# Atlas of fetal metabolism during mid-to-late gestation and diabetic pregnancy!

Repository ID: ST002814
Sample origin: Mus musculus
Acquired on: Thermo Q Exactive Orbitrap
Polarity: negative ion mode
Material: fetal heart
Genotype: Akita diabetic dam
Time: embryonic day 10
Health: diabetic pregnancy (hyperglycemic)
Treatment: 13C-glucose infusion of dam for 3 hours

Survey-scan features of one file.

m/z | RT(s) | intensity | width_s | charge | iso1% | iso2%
190.0140 | 511 | 9.1e4 | 19 | - | - | -
236.9295 | 511 | 9.0e4 | 16 | - | - | -
162.9571 | 511 | 7.8e4 | 445 | - | - | -
224.0234 | 511 | 7.7e4 | 22 | - | - | -
83.0127 | 511 | 5.9e4 | 35 | - | - | -
292.0628 | 511 | 5.8e4 | 13 | - | - | -
423.0914 | 511 | 5.5e4 | 13 | - | - | -
337.0419 | 511 | 5.1e4 | 22 | - | - | -
190.9890 | 511 | 5.1e4 | 13 | - | - | -
194.0041 | 511 | 4.3e4 | 19 | - | - | -
533.1362 | 511 | 3.9e4 | 16 | - | - | -
551.1471 | 511 | 3.4e4 | 19 | - | - | -
248.9840 | 511 | 3.2e4 | 13 | - | - | -
176.0436 | 511 | 2.8e4 | 32 | - | - | -
402.1078 | 511 | 1.8e4 | 12 | - | - | -
274.1050 | 514 | 3.3e5 | 19 | 1 | 14 | -
291.0128 | 514 | 3.3e5 | 16 | - | - | -
273.0022 | 514 | 3.1e5 | 19 | - | - | -
111.0077 | 514 | 3.1e5 | 32 | 1 | 5 | -
429.0585 | 514 | 2.0e5 | 19 | 1 | 17 | -
165.0398 | 514 | 1.9e5 | 39 | - | - | -
85.0284 | 514 | 1.7e5 | 39 | - | - | -
390.9819 | 514 | 1.5e5 | 25 | 1 | 21 | -
363.0341 | 514 | 1.5e5 | 19 | - | - | -
381.0447 | 514 | 1.2e5 | 16 | - | - | -
382.9961 | 514 | 1.2e5 | 32 | - | - | -
182.9912 | 514 | 1.1e5 | 72 | - | - | -
99.0076 | 514 | 1.1e5 | 22 | - | - | -
314.9583 | 514 | 7.8e4 | 16 | - | - | -
260.0238 | 514 | 7.5e4 | 22 | - | - | -
243.0876 | 514 | 6.0e4 | 19 | - | - | -
222.9232 | 514 | 5.4e4 | 12 | - | - | -
389.9856 | 514 | 4.4e4 | 25 | - | - | -
207.0510 | 514 | 3.7e4 | 22 | - | - | -
355.0524 | 514 | 3.7e4 | 29 | - | - | -
208.0463 | 514 | 3.1e4 | 42 | - | - | -
371.9750 | 514 | 2.9e4 | 25 | - | - | -
468.9594 | 514 | 2.8e4 | 22 | - | - | -
232.0291 | 514 | 2.6e4 | 12 | - | - | -
217.0159 | 514 | 2.6e4 | 22 | - | - | -
194.9056 | 514 | 2.5e4 | 32 | - | - | -
162.0400 | 514 | 2.2e4 | 44 | - | - | -
450.9486 | 514 | 2.1e4 | 16 | - | - | -
293.9978 | 514 | 1.6e4 | 12 | - | - | -
372.9712 | 517 | 9.7e4 | 32 | - | - | -
313.0045 | 517 | 8.1e4 | 32 | - | - | -
292.0102 | 517 | 6.1e4 | 16 | - | - | -
427.0540 | 517 | 5.8e4 | 16 | - | - | -
294.9937 | 517 | 5.6e4 | 32 | - | - | -
191.0283 | 517 | 5.6e4 | 25 | - | - | -
190.9915 | 517 | 5.4e4 | 29 | - | - | -
152.9797 | 517 | 5.0e4 | 26 | - | - | -
405.0108 | 517 | 4.8e4 | 13 | - | - | -
409.0435 | 517 | 4.8e4 | 19 | - | - | -
190.9485 | 517 | 4.7e4 | 32 | - | - | -
365.0488 | 517 | 4.5e4 | 16 | - | - | -
147.0352 | 517 | 3.4e4 | 26 | - | - | -
146.9812 | 517 | 3.4e4 | 29 | - | - | -
213.0016 | 517 | 3.3e4 | 26 | - | - | -
191.0267 | 517 | 3.2e4 | 32 | - | - | -
293.0132 | 517 | 2.7e4 | 23 | - | - | -
206.0206 | 517 | 2.5e4 | 62 | - | - | -
187.0142 | 517 | 2.4e4 | 22 | - | - | -
166.0656 | 517 | 1.9e4 | 69 | - | - | -
120.9799 | 520 | 9.0e4 | 16 | - | - | -
250.9730 | 520 | 6.6e4 | 16 | - | - | -
203.0670 | 520 | 6.3e4 | 32 | - | - | -
515.0559 | 520 | 5.1e4 | 16 | - | - | -
191.0492 | 520 | 4.9e4 | 16 | - | - | -
302.0288 | 520 | 4.5e4 | 13 | - | - | -
272.0036 | 520 | 4.4e4 | 20 | - | - | -
231.9982 | 520 | 4.2e4 | 13 | - | - | -
393.0950 | 520 | 4.1e4 | 13 | - | - | -
534.0654 | 520 | 4.0e4 | 13 | - | - | -
533.0664 | 520 | 3.6e4 | 13 | - | - | -
147.0109 | 520 | 3.2e4 | 26 | - | - | -
367.0524 | 520 | 3.0e4 | 13 | - | - | -
424.0380 | 520 | 3.0e4 | 13 | - | - | -
129.0027 | 520 | 2.6e4 | 22 | - | - | -
217.0354 | 520 | 2.5e4 | 48 | - | - | -
312.0083 | 520 | 2.2e4 | 22 | - | - | -
237.0917 | 520 | 2.1e4 | 436 | - | - | -
442.0483 | 520 | 2.0e4 | 13 | - | - | -
156.0659 | 520 | 1.6e4 | 40 | - | - | -
192.0176 | 523 | 3.9e5 | 16 | - | - | -
232.0105 | 523 | 3.6e5 | 20 | - | - | -
613.1404 | 523 | 2.3e5 | 20 | 1 | 26 | -
612.0948 | 523 | 2.2e5 | 20 | 1 | 20 | 13
628.0575 | 523 | 1.8e5 | 20 | 1 | 25 | 14
364.0284 | 523 | 1.8e5 | 13 | - | - | -
178.0344 | 523 | 1.6e5 | 23 | - | - | -
426.0227 | 523 | 1.5e5 | 23 | - | - | -
817.1116 | 523 | 1.3e5 | 16 | 1 | 37 | -
382.0390 | 523 | 1.3e5 | 16 | - | - | -
258.0388 | 523 | 1.3e5 | 20 | - | - | -
443.0470 | 523 | 8.7e4 | 16 | - | - | -
839.0931 | 523 | 8.5e4 | 16 | - | - | -
397.0393 | 523 | 8.1e4 | 13 | - | - | -
73.0283 | 523 | 7.9e4 | 39 | - | - | -
611.0914 | 523 | 7.6e4 | 20 | - | - | -
288.0063 | 523 | 7.5e4 | 20 | - | - | -
229.0830 | 523 | 6.5e4 | 26 | - | - | -
421.1169 | 523 | 6.1e4 | 20 | - | - | -
105.9349 | 523 | 5.8e4 | 245 | - | - | -
278.0345 | 523 | 5.1e4 | 16 | - | - | -
345.0233 | 523 | 5.1e4 | 13 | - | - | -
304.0385 | 523 | 4.9e4 | 16 | - | - | -
402.0090 | 523 | 4.7e4 | 13 | - | - | -
147.0091 | 523 | 4.3e4 | 32 | - | - | -
265.9865 | 523 | 4.0e4 | 13 | - | - | -
130.0613 | 523 | 3.8e4 | 16 | - | - | -
385.0631 | 523 | 3.3e4 | 16 | - | - | -
247.9848 | 523 | 3.1e4 | 16 | - | - | -
305.5441 | 523 | 2.8e4 | 13 | - | - | -
402.9739 | 523 | 2.6e4 | 20 | - | - | -
345.0107 | 523 | 2.5e4 | 13 | - | - | -
94.9694 | 523 | 2.5e4 | 88 | - | - | -
381.2036 | 523 | 1.6e4 | 52 | - | - | -
243.0277 | 527 | 3.3e5 | 17 | 1 | 7 | -
316.0347 | 527 | 3.1e5 | 40 | 1 | 10 | -
338.9891 | 527 | 3.0e5 | 16 | - | - | -
172.0002 | 527 | 2.4e5 | 16 | - | - | -
246.9682 | 527 | 2.0e5 | 20 | - | - | -
260.9938 | 527 | 1.9e5 | 20 | - | - | -
182.9363 | 527 | 1.3e5 | 64 | - | - | -
183.0288 | 527 | 1.3e5 | 13 | - | - | -
163.0242 | 527 | 8.4e4 | 59 | - | - | -
341.9992 | 527 | 8.0e4 | 13 | - | - | -
324.9457 | 527 | 7.9e4 | 17 | - | - | -
171.0406 | 527 | 6.9e4 | 23 | - | - | -
253.0504 | 527 | 5.4e4 | 29 | - | - | -
273.0386 | 527 | 5.3e4 | 20 | - | - | -
213.0165 | 527 | 5.0e4 | 16 | - | - | -
190.9721 | 527 | 4.8e4 | 20 | - | - | -
129.9923 | 527 | 4.6e4 | 20 | - | - | -
147.0766 | 527 | 4.2e4 | 32 | - | - | -
189.0511 | 527 | 4.0e4 | 23 | - | - | -
228.9577 | 527 | 2.9e4 | 16 | - | - | -
210.1088 | 527 | 2.7e4 | 16 | - | - | -
249.9783 | 527 | 2.6e4 | 13 | - | - | -
253.9927 | 527 | 2.4e4 | 13 | - | - | -
95.0040 | 527 | 2.3e4 | 87 | - | - | -
202.0719 | 527 | 2.1e4 | 23 | - | - | -
172.9696 | 527 | 1.7e4 | 23 | - | - | -
100.0215 | 527 | 1.6e4 | 49 | - | - | -
298.0242 | 530 | 3.8e5 | 43 | 1 | 10 | 4
182.0091 | 530 | 2.9e5 | 43 | - | - | -
84.0080 | 530 | 2.7e5 | 538 | - | - | -
182.9556 | 530 | 1.1e5 | 86 | - | - | -
122.9666 | 530 | 4.4e4 | 39 | - | - | -
198.9539 | 530 | 4.0e4 | 45 | - | - | -
342.9565 | 530 | 3.5e4 | 17 | - | - | -
248.0413 | 530 | 3.1e4 | 29 | - | - | -
184.9903 | 530 | 3.1e4 | 43 | - | - | -
206.0465 | 530 | 2.5e4 | 32 | - | - | -
258.9213 | 530 | 2.3e4 | 32 | - | - | -
232.0252 | 530 | 2.3e4 | 20 | - | - | -
357.1045 | 530 | 1.4e4 | 16 | - | - | -
120.0194 | 533 | 2.1e5 | 23 | - | - | -
448.1135 | 533 | 1.7e5 | 26 | 1 | 17 | -
351.0479 | 533 | 1.4e5 | 16 | - | - | -
113.0234 | 533 | 1.4e5 | 26 | 1 | 11 | 19
310.0103 | 533 | 1.1e5 | 16 | - | - | -
233.0780 | 533 | 1.0e5 | 20 | - | - | -
373.0298 | 533 | 8.2e4 | 13 | - | - | -
123.0191 | 533 | 7.4e4 | 26 | - | - | -
140.0284 | 533 | 5.5e4 | 23 | - | - | -
331.9922 | 533 | 4.3e4 | 13 | - | - | -
769.0770 | 533 | 4.2e4 | 13 | - | - | -
315.0129 | 533 | 4.1e4 | 20 | - | - | -
156.9424 | 533 | 3.0e4 | 35 | - | - | -
182.9997 | 533 | 2.8e4 | 23 | - | - | -
140.9648 | 533 | 1.9e4 | 23 | - | - | -
250.0369 | 533 | 1.7e4 | 29 | - | - | -
307.1517 | 533 | 1.6e4 | 13 | - | - | -
161.9931 | 537 | 3.0e5 | 17 | - | - | -
398.1307 | 537 | 2.2e5 | 20 | 1 | 16 | -
122.0238 | 537 | 2.2e5 | 49 | - | - | -
239.0345 | 537 | 1.5e5 | 20 | - | - | -
160.0244 | 537 | 1.5e5 | 20 | - | - | -
351.1000 | 537 | 1.5e5 | 17 | - | - | -
172.9574 | 537 | 1.4e5 | 42 | - | - | -
183.0301 | 537 | 1.1e5 | 102 | - | - | -
340.9977 | 537 | 1.0e5 | 13 | - | - | -
180.0039 | 537 | 9.3e4 | 13 | - | - | -
223.9940 | 537 | 9.0e4 | 17 | - | - | -
201.9859 | 537 | 8.4e4 | 13 | - | - | -
140.0554 | 537 | 7.5e4 | 20 | - | - | -
139.9925 | 537 | 7.3e4 | 20 | - | - | -
195.9690 | 537 | 7.1e4 | 17 | - | - | -
179.9912 | 537 | 6.6e4 | 13 | - | - | -
167.9966 | 537 | 6.5e4 | 20 | - | - | -
182.9301 | 537 | 5.9e4 | 230 | - | - | -
140.0052 | 537 | 5.8e4 | 23 | - | - | -
294.0834 | 537 | 5.5e4 | 16 | - | - | -
539.1498 | 537 | 5.5e4 | 13 | - | - | -
295.0810 | 537 | 5.1e4 | 13 | - | - | -
172.0246 | 537 | 4.3e4 | 39 | - | - | -
140.0155 | 537 | 4.1e4 | 13 | - | - | -
321.9631 | 537 | 3.5e4 | 13 | - | - | -
